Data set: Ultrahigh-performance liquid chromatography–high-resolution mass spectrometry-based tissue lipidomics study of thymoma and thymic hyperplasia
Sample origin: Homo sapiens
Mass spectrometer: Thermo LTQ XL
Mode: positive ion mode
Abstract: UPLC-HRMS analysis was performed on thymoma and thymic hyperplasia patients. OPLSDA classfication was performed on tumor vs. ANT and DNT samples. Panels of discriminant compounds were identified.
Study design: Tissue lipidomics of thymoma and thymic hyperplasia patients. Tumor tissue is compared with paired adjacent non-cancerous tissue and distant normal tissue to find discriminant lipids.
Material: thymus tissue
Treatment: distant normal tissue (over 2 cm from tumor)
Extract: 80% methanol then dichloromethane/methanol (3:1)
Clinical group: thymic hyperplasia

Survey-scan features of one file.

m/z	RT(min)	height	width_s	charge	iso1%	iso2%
761.653	12.04	2.6e3	29	1	71	-
130.159	12.09	3.1e4	314	-	-	-
195.123	12.09	7.3e3	11	-	-	-
338.329	12.09	5.1e3	14	-	-	-
384.313	12.11	3.1e3	17	-	-	-
799.667	12.13	6.6e3	21	-	-	-
200.141	12.18	4.7e3	6	-	-	-
752.566	12.18	3.0e3	8	-	-	-
486.470	12.20	3.3e3	167	-	-	-
831.552	12.20	3.0e3	18	-	-	-
384.381	12.20	2.9e3	31	-	-	-
144.065	12.20	2.9e3	18	-	-	-
764.638	12.20	2.7e3	44	-	-	-
111.091	12.22	4.0e4	158	-	-	-
437.344	12.22	8.9e3	150	-	-	-
236.113	12.22	6.4e3	34	-	-	-
200.146	12.23	4.8e3	10	-	-	-
746.603	12.23	4.0e3	30	-	-	-
141.138	12.23	3.0e3	19	-	-	-
429.366	12.23	2.5e3	13	-	-	-
780.589	12.25	1.6e4	19	1	50	11
384.370	12.25	4.0e3	31	-	-	-
105.069	12.25	2.6e3	92	-	-	-
115.123	12.27	3.8e4	147	-	-	-
157.133	12.27	1.1e4	14	-	-	-
198.273	12.27	7.9e3	32	-	-	-
429.434	12.27	4.2e3	8	-	-	-
471.451	12.27	2.5e3	87	-	-	-
182.165	12.29	6.3e3	23	-	-	-
786.251	12.29	4.2e3	12	1	70	50
762.222	12.34	4.6e3	6	-	-	-
286.238	12.34	3.2e3	18	-	-	-
772.620	12.36	1.9e4	23	-	-	-
774.627	12.36	2.7e3	15	-	-	-
773.651	12.37	1.5e4	23	1	48	-
966.140	12.37	3.1e3	26	-	-	-
161.107	12.37	3.1e3	83	-	-	-
406.917	12.37	2.5e3	21	-	-	-
338.333	12.41	5.8e3	24	-	-	-
200.148	12.41	5.1e3	13	-	-	-
124.039	12.41	3.7e3	7	-	-	-
212.149	12.43	3.4e3	75	-	-	-
436.349	12.43	3.3e3	17	-	-	-
773.623	12.45	8.0e3	29	-	-	-
232.050	12.45	2.6e3	58	-	-	-
429.395	12.46	1.2e4	45	-	-	-
259.966	12.46	4.9e3	83	-	-	-
171.067	12.46	4.1e3	19	-	-	-
142.027	12.46	3.9e3	14	-	-	-
384.323	12.46	3.9e3	28	-	-	-
272.938	12.48	3.2e3	64	-	-	-
168.016	12.48	2.7e3	67	-	-	-
429.366	12.48	2.7e3	15	-	-	-
310.310	12.48	2.6e3	13	-	-	-
166.086	12.50	3.1e3	28	-	-	-
429.384	12.52	3.5e3	19	-	-	-
141.113	12.53	6.4e3	14	-	-	-
279.094	12.53	3.1e3	18	-	-	-
117.146	12.53	2.9e3	20	-	-	-
760.589	12.53	2.8e3	12	-	-	-
429.427	12.55	4.5e3	45	-	-	-
170.066	12.59	4.4e4	53	-	-	-
200.145	12.59	5.2e3	14	-	-	-
146.117	12.59	2.9e3	82	-	-	-
800.670	12.61	6.4e3	26	-	-	-
139.058	12.61	2.8e3	28	-	-	-
186.149	12.61	2.7e3	15	-	-	-
129.102	12.64	3.0e3	31	-	-	-
240.181	12.64	2.7e3	69	-	-	-
200.147	12.68	4.9e3	12	-	-	-
384.337	12.70	9.8e3	19	-	-	-
748.619	12.70	9.6e3	29	-	-	-
429.436	12.70	3.7e3	9	-	-	-
801.674	12.70	3.0e3	21	-	-	-
103.123	12.71	3.6e4	127	-	-	-
429.417	12.71	1.3e4	39	-	-	-
198.275	12.71	7.3e3	28	-	-	-
586.539	12.71	3.6e3	18	-	-	-
139.050	12.71	3.6e3	25	-	-	-
302.306	12.71	2.7e3	70	-	-	-
130.122	12.71	2.7e3	43	-	-	-
799.667	12.73	1.3e4	30	-	-	-
193.974	12.73	4.4e3	13	-	-	-
136.061	12.73	2.5e3	90	-	-	-
429.394	12.77	9.8e3	26	1	25	-
338.334	12.77	5.1e3	22	-	-	-
338.321	12.77	4.0e3	41	-	-	-
385.363	12.77	2.5e3	15	-	-	-
200.143	12.78	4.9e3	7	-	-	-
749.623	12.78	4.3e3	29	-	-	-
338.328	12.78	4.2e3	14	-	-	-
966.105	12.78	2.7e3	12	-	-	-
690.601	12.80	5.0e3	15	1	41	-
156.138	12.80	2.9e3	15	-	-	-
384.371	12.82	5.6e3	27	-	-	-
191.023	12.84	2.8e3	12	-	-	-
800.569	12.84	2.8e3	16	-	-	-
429.367	12.84	2.8e3	10	-	-	-
429.419	12.86	1.2e4	26	-	-	-
662.570	12.86	1.2e4	14	-	-	-
